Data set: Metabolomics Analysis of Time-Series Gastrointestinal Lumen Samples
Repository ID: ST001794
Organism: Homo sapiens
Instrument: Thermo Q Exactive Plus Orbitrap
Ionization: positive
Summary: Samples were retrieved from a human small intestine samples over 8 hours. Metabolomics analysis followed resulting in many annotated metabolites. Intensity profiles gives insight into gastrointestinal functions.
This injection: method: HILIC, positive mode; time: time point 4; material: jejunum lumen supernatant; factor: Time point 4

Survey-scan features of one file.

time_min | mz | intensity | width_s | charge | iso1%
9.55 | 214.1499 | 5.4e5 | 2 | - | -
9.55 | 587.3164 | 4.1e5 | 3 | 1 | 27
9.55 | 170.0929 | 3.8e5 | 3 | - | -
9.55 | 157.0748 | 3.0e5 | 4 | - | -
9.55 | 114.0967 | 2.3e5 | 4 | - | -
9.56 | 83.0606 | 7.9e5 | 19 | - | -
9.56 | 178.0593 | 3.5e5 | 4 | - | -
9.56 | 332.1574 | 2.9e5 | 2 | - | -
9.57 | 404.2515 | 1.8e6 | 2 | 1 | 19
9.57 | 527.1598 | 1.5e6 | 2 | 1 | 24
9.57 | 522.2045 | 8.1e5 | 2 | - | -
9.57 | 214.0347 | 5.9e5 | 5 | - | -
9.57 | 406.1945 | 5.5e5 | 2 | - | -
9.57 | 273.1761 | 3.1e5 | 3 | - | -
9.58 | 90.0916 | 1.2e6 | 5 | - | -
9.58 | 413.2156 | 4.6e5 | 3 | - | -
9.58 | 263.0883 | 2.6e5 | 6 | - | -
9.58 | 88.0759 | 2.6e6 | 23 | - | -
9.58 | 72.0810 | 2.1e6 | 1 | - | -
9.58 | 257.1251 | 6.0e5 | 6 | - | -
9.58 | 234.1821 | 2.7e5 | 3 | - | -
9.59 | 181.1571 | 2.3e6 | 6 | - | -
9.59 | 118.0654 | 2.2e6 | 8 | - | -
9.59 | 116.0709 | 8.3e5 | 4 | - | -
9.59 | 818.4272 | 3.2e5 | 2 | - | -
9.59 | 183.1607 | 2.8e5 | 4 | - | -
9.60 | 72.0810 | 2.0e6 | 4 | - | -
9.60 | 356.2756 | 1.5e6 | 3 | - | -
9.60 | 130.0978 | 9.3e5 | 5 | - | -
9.60 | 523.3440 | 6.0e5 | 2 | - | -
9.60 | 409.7174 | 4.6e5 | 3 | 2 | 38
9.60 | 292.1988 | 3.7e5 | 3 | - | -
9.60 | 307.6804 | 2.5e5 | 4 | - | -
9.61 | 77.0388 | 1.7e6 | 32 | - | -
9.61 | 371.2135 | 9.1e5 | 3 | - | -
9.61 | 158.0928 | 8.8e5 | 6 | - | -
9.61 | 262.1043 | 3.9e5 | 2 | - | -
9.62 | 72.0810 | 2.4e6 | 2 | - | -
9.62 | 197.1016 | 1.0e6 | 4 | - | -
9.62 | 214.1466 | 7.0e5 | 5 | 1 | 10
9.62 | 70.0654 | 5.1e5 | 5 | - | -
9.63 | 220.0936 | 7.3e5 | 2 | - | -
9.63 | 90.0916 | 1.2e6 | 4 | - | -
9.64 | 522.2042 | 4.1e5 | 3 | - | -
9.64 | 315.2036 | 3.4e5 | 7 | - | -
9.64 | 214.1093 | 2.9e5 | 18 | - | -
9.65 | 118.0866 | 2.5e6 | 3 | - | -
9.65 | 329.1942 | 1.1e6 | 8 | 1 | 17
9.65 | 214.0326 | 7.0e5 | 19 | - | -
9.65 | 175.0763 | 6.1e5 | 7 | - | -
9.65 | 294.1620 | 5.7e5 | 3 | 2 | 28
9.65 | 339.6650 | 5.6e5 | 4 | 2 | 45
9.65 | 587.3162 | 2.6e5 | 3 | - | -
9.66 | 272.1726 | 2.6e6 | 5 | 1 | 14
9.66 | 244.1665 | 1.4e6 | 5 | 1 | 12
9.66 | 247.1045 | 8.1e5 | 3 | - | -
9.66 | 115.1233 | 8.1e5 | 23 | - | -
9.66 | 70.0654 | 5.1e5 | 2 | - | -
9.66 | 72.0810 | 2.5e6 | 5 | - | -
9.66 | 111.0920 | 1.9e6 | 6 | - | -
9.66 | 345.2142 | 4.5e5 | 6 | - | -
9.66 | 205.1304 | 3.4e5 | 4 | - | -
9.66 | 269.0866 | 3.4e5 | 2 | - | -
9.66 | 532.2741 | 3.1e5 | 4 | - | -
9.66 | 393.2104 | 3.0e5 | 2 | - | -
9.66 | 91.1250 | 2.7e5 | 2 | - | -
9.67 | 129.1026 | 1.9e6 | 3 | 1 | 4
9.67 | 92.1312 | 9.9e5 | 3 | - | -
9.67 | 148.1106 | 8.2e5 | 3 | - | -
9.67 | 293.2192 | 6.0e5 | 2 | - | -
9.67 | 154.1571 | 4.3e5 | 3 | - | -
9.67 | 409.2335 | 3.0e5 | 4 | - | -
9.67 | 102.0917 | 2.3e5 | 3 | - | -
9.68 | 169.0953 | 1.8e6 | 3 | - | -
9.68 | 175.1640 | 3.6e5 | 4 | - | -
9.68 | 191.0774 | 2.4e5 | 3 | - | -
9.69 | 184.0741 | 4.3e5 | 14 | - | -
9.69 | 349.1381 | 2.8e5 | 3 | - | -
9.70 | 214.0676 | 2.3e5 | 2 | - | -
9.70 | 367.1736 | 1.8e6 | 4 | 1 | 17
9.70 | 423.2211 | 4.5e5 | 2 | - | -
9.70 | 299.0973 | 2.5e5 | 2 | - | -
9.71 | 117.0994 | 1.3e6 | 1 | 1 | 9
9.71 | 277.1153 | 5.6e5 | 3 | - | -
9.72 | 522.2045 | 1.4e6 | 3 | 1 | 18
9.72 | 301.1880 | 1.2e6 | 5 | 1 | 18
9.72 | 60.0448 | 6.7e5 | 28 | - | -
9.72 | 651.2844 | 6.0e5 | 2 | 1 | 38
9.72 | 72.0779 | 4.3e5 | 3 | - | -
9.72 | 381.1893 | 3.1e5 | 7 | - | -
9.72 | 262.1044 | 2.6e5 | 4 | - | -
9.72 | 260.0539 | 2.4e5 | 2 | - | -
9.73 | 359.2049 | 7.2e5 | 3 | 1 | 15
9.73 | 401.2155 | 4.6e5 | 4 | - | -
9.73 | 214.0362 | 4.2e5 | 2 | - | -
9.73 | 548.2204 | 4.0e5 | 2 | 1 | 26
9.73 | 526.2386 | 3.7e5 | 3 | - | -
9.73 | 322.1255 | 2.3e5 | 6 | - | -
9.73 | 285.1203 | 7.0e5 | 4 | - | -
9.74 | 72.0810 | 2.5e6 | 4 | - | -
9.74 | 214.1459 | 6.6e5 | 8 | - | -
9.74 | 221.0775 | 3.6e5 | 4 | - | -
9.74 | 200.6193 | 2.6e5 | 5 | - | -
9.74 | 304.1876 | 2.4e5 | 2 | - | -
9.75 | 321.1415 | 2.4e5 | 3 | - | -
9.76 | 111.0920 | 1.9e6 | 3 | - | -
9.76 | 90.0916 | 1.6e6 | 8 | - | -
9.76 | 386.2159 | 3.0e5 | 3 | - | -
9.77 | 102.1280 | 1.5e6 | 8 | - | -
9.77 | 358.1732 | 6.5e5 | 3 | 1 | 18
9.77 | 280.1147 | 3.3e5 | 2 | - | -
9.77 | 118.0865 | 2.6e6 | 6 | - | -
9.77 | 333.6648 | 4.4e5 | 2 | 2 | 42
9.77 | 306.1184 | 3.0e5 | 3 | - | -
9.78 | 88.1123 | 6.9e5 | 34 | - | -
9.79 | 72.0810 | 2.5e6 | 5 | - | -
9.80 | 358.2096 | 1.1e6 | 3 | - | -
9.80 | 349.1364 | 3.1e5 | 3 | - | -
9.81 | 385.1842 | 2.6e5 | 2 | - | -
9.81 | 286.1406 | 2.9e5 | 3 | - | -
9.81 | 214.1127 | 2.2e5 | 4 | - | -
9.83 | 365.1064 | 1.3e6 | 2 | 1 | 13
9.83 | 143.9594 | 6.3e5 | 6 | - | -
9.83 | 360.1511 | 5.2e5 | 3 | 1 | 16
9.83 | 359.2041 | 2.4e5 | 4 | - | -
9.84 | 213.0990 | 1.5e6 | 5 | - | -
9.84 | 502.2642 | 3.2e5 | 4 | 1 | 13
9.84 | 140.9963 | 3.2e5 | 4 | - | -
9.84 | 145.9549 | 2.7e5 | 5 | - | -
9.84 | 184.9861 | 1.8e6 | 5 | 1 | 6
9.84 | 83.0606 | 5.9e5 | 12 | - | -
9.84 | 116.9722 | 3.6e5 | 5 | - | -
9.84 | 435.1380 | 3.3e5 | 7 | 1 | 13
9.84 | 161.9700 | 2.8e5 | 4 | - | -
9.85 | 88.0759 | 2.5e6 | 2 | - | -
9.85 | 111.0920 | 1.8e6 | 21 | - | -
9.86 | 294.1491 | 8.0e5 | 3 | 1 | 9
9.86 | 462.2571 | 6.5e5 | 3 | 1 | 25
9.86 | 139.9883 | 4.6e5 | 5 | - | -
9.86 | 364.1473 | 3.1e5 | 3 | - | -
9.86 | 386.1295 | 2.5e5 | 2 | - | -
9.90 | 304.1625 | 1.6e6 | 4 | 1 | 11
9.90 | 243.1096 | 1.5e6 | 4 | 1 | 10
9.90 | 443.2374 | 5.1e5 | 4 | 1 | 17
9.91 | 270.1205 | 2.6e6 | 3 | 1 | 9
9.91 | 232.1412 | 2.3e6 | 4 | 1 | 10
9.91 | 279.1557 | 4.9e5 | 5 | - | -
9.91 | 415.2315 | 4.1e5 | 3 | - | -
9.91 | 461.2733 | 3.2e5 | 3 | 1 | 25
9.91 | 342.1417 | 2.5e5 | 4 | - | -
9.92 | 204.1349 | 1.7e6 | 4 | 1 | 10
9.92 | 102.1280 | 1.5e6 | 11 | - | -
9.92 | 276.1564 | 1.4e6 | 4 | 1 | 11
9.92 | 357.0568 | 5.5e5 | 2 | - | -
9.92 | 380.1325 | 3.3e5 | 2 | - | -
9.92 | 84.0810 | 2.3e5 | 7 | - | -
9.93 | 251.1608 | 5.4e5 | 7 | 1 | 14
9.93 | 77.0387 | 1.6e6 | 2 | - | -
9.93 | 275.1722 | 1.5e6 | 4 | 1 | 17
9.93 | 341.1579 | 2.3e5 | 3 | - | -
9.94 | 303.1785 | 1.1e6 | 3 | 1 | 11
9.94 | 688.2914 | 2.7e5 | 3 | - | -
9.95 | 90.0916 | 2.2e6 | 12 | - | -
9.95 | 327.1421 | 1.1e6 | 4 | 1 | 14
9.95 | 214.1479 | 6.5e5 | 7 | 1 | 12
9.95 | 433.2055 | 2.2e5 | 5 | - | -
9.96 | 214.0808 | 1.1e6 | 7 | - | -
9.96 | 300.1311 | 2.6e5 | 4 | - | -
9.96 | 337.1727 | 2.5e5 | 8 | - | -
9.96 | 689.2133 | 2.4e5 | 2 | 1 | 33
9.97 | 234.1455 | 2.0e6 | 3 | 1 | 10
9.98 | 214.0322 | 6.5e5 | 8 | - | -
9.98 | 427.1946 | 2.5e5 | 4 | - | -
9.99 | 102.1280 | 1.5e6 | 5 | - | -
9.99 | 290.1468 | 1.3e6 | 3 | 1 | 11
9.99 | 362.2128 | 7.5e5 | 3 | 2 | 54
10.00 | 90.0917 | 2.2e6 | 3 | - | -
10.00 | 262.1408 | 3.7e5 | 4 | - | -
10.00 | 289.1628 | 1.9e6 | 3 | 1 | 11
10.01 | 214.1460 | 6.6e5 | 2 | - | -
10.01 | 95.0494 | 6.2e5 | 40 | - | -
10.01 | 83.0606 | 5.6e5 | 6 | 1 | 6
10.01 | 527.1599 | 2.6e5 | 4 | 1 | 32
10.02 | 245.0572 | 5.6e5 | 4 | - | -
10.03 | 601.1970 | 2.9e5 | 3 | - | -
10.04 | 241.0316 | 4.0e5 | 4 | - | -
10.04 | 88.0760 | 2.4e6 | 3 | - | -
10.04 | 214.1497 | 6.5e5 | 6 | - | -
10.07 | 295.1145 | 5.1e5 | 2 | - | -
10.08 | 102.1280 | 1.5e6 | 5 | - | -
10.08 | 60.0448 | 6.7e5 | 8 | - | -
10.09 | 88.0760 | 2.5e6 | 2 | - | -
10.09 | 309.1665 | 1.1e6 | 5 | 1 | 13
10.09 | 122.0968 | 7.5e5 | 8 | - | -
10.09 | 116.1073 | 7.4e5 | 5 | - | -
10.09 | 271.1593 | 2.8e5 | 4 | - | -
10.09 | 348.1888 | 2.4e5 | 1 | - | -
10.09 | 88.1123 | 6.0e5 | 9 | - | -
10.10 | 139.1234 | 1.2e6 | 7 | - | -
10.10 | 214.0314 | 6.6e5 | 7 | - | -
